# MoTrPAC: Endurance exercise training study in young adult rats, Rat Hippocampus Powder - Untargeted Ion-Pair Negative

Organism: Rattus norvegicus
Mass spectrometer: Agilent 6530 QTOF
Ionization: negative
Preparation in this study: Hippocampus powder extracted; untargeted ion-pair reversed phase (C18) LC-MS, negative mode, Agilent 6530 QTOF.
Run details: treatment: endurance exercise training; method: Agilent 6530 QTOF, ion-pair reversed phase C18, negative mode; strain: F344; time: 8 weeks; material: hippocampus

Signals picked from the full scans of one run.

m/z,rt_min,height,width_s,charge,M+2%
1131.033,14.57,1.1e3,14,-,-
999.003,14.57,1.1e3,6,-,-
595.982,14.57,1.1e3,20,-,-
1025.013,14.57,1.0e3,8,-,-
1036.035,14.57,1.0e3,12,-,-
1049.004,14.57,9.6e2,6,-,-
1148.023,14.58,1.7e3,18,-,-
1032.013,14.58,1.5e3,17,1,-
540.279,14.58,1.4e3,6,-,-
1112.025,14.58,1.4e3,16,-,-
571.323,14.58,1.2e3,20,-,-
958.009,14.58,1.1e3,6,-,-
1061.006,14.58,1.1e3,8,-,-
490.363,14.58,1.0e3,12,-,-
499.292,14.58,1.0e3,9,-,-
738.045,14.58,9.4e2,5,-,-
900.247,14.60,2.9e3,9,-,-
1160.934,14.60,2.8e3,13,-,-
390.307,14.60,1.8e3,22,-,-
1188.021,14.60,1.6e3,13,-,-
731.297,14.60,1.6e3,7,-,-
374.157,14.60,1.5e3,6,-,-
1092.013,14.60,1.4e3,12,-,-
565.324,14.60,1.3e3,10,-,-
993.011,14.60,1.2e3,12,-,-
1123.013,14.60,1.2e3,6,-,-
1018.017,14.60,1.2e3,8,-,-
998.019,14.60,1.1e3,7,-,-
962.012,14.60,9.4e2,12,-,-
773.192,14.60,9.3e2,9,-,-
815.272,14.62,3.7e3,9,1,-
990.978,14.62,3.3e3,12,-,-
518.264,14.62,2.9e3,6,-,-
1155.176,14.62,2.2e3,8,1,-
505.336,14.62,2.0e3,8,-,-
824.541,14.62,2.0e3,6,-,-
1070.198,14.62,2.0e3,7,1,-
767.440,14.62,1.8e3,7,-,-
279.160,14.62,1.3e3,9,-,-
688.216,14.62,1.2e3,6,-,-
1153.029,14.62,1.1e3,11,-,-
1094.018,14.62,1.0e3,9,-,-
143.989,14.62,1.0e3,34,-,-
745.464,14.63,3.3e3,6,1,-
494.328,14.63,2.8e3,7,-,-
586.320,14.63,1.7e3,32,-,-
497.303,14.63,1.7e3,21,-,-
1124.027,14.63,1.4e3,13,-,-
515.290,14.63,1.4e3,5,-,-
527.320,14.63,1.2e3,12,-,-
1138.017,14.63,1.2e3,10,-,-
560.147,14.63,1.1e3,12,-,-
964.004,14.63,1.0e3,9,-,-
858.172,14.63,9.2e2,5,-,-
557.423,14.65,4.0e3,6,1,-
1038.414,14.65,4.0e3,10,1,28
572.309,14.65,3.8e3,9,-,-
302.165,14.65,3.0e3,5,-,-
475.169,14.65,2.4e3,10,-,-
506.200,14.65,2.1e3,5,-,-
362.186,14.65,2.1e3,6,-,-
985.224,14.65,2.1e3,9,-,-
901.251,14.65,1.5e3,9,-,-
1070.034,14.65,1.5e3,5,-,-
554.449,14.65,1.4e3,5,-,-
1128.034,14.65,1.2e3,9,-,-
1157.028,14.65,1.0e3,7,-,-
1137.024,14.65,9.8e2,8,-,-
730.296,14.67,3.5e3,9,-,-
353.197,14.67,3.4e3,6,-,-
478.144,14.67,2.1e3,10,-,-
554.296,14.67,1.7e3,20,-,-
632.271,14.67,1.5e3,29,-,-
1009.379,14.67,1.2e3,8,-,-
1120.031,14.67,1.2e3,10,-,-
563.121,14.67,1.2e3,8,-,-
685.424,14.67,1.1e3,4,-,-
495.295,14.67,1.1e3,10,-,-
1068.018,14.67,1.0e3,7,-,-
668.621,14.67,9.8e2,11,-,-
825.550,14.67,9.6e2,5,-,-
902.415,14.68,2.8e3,5,1,-
880.436,14.68,2.2e3,9,-,-
567.096,14.68,1.8e3,10,-,-
924.400,14.68,1.5e3,9,-,-
597.301,14.68,1.4e3,7,-,-
737.049,14.68,1.4e3,14,-,-
996.010,14.68,1.2e3,6,-,-
551.318,14.68,1.2e3,9,-,-
587.329,14.68,1.2e3,6,-,-
1010.014,14.68,1.2e3,11,-,-
566.230,14.68,1.1e3,9,-,-
1197.020,14.68,1.1e3,10,-,-
323.167,14.68,1.0e3,7,-,-
398.143,14.68,9.9e2,11,-,-
817.273,14.68,9.2e2,7,-,-
1123.391,14.70,2.5e3,8,1,-
397.223,14.70,1.9e3,8,-,-
493.334,14.70,1.5e3,9,-,-
1046.025,14.70,1.3e3,9,-,-
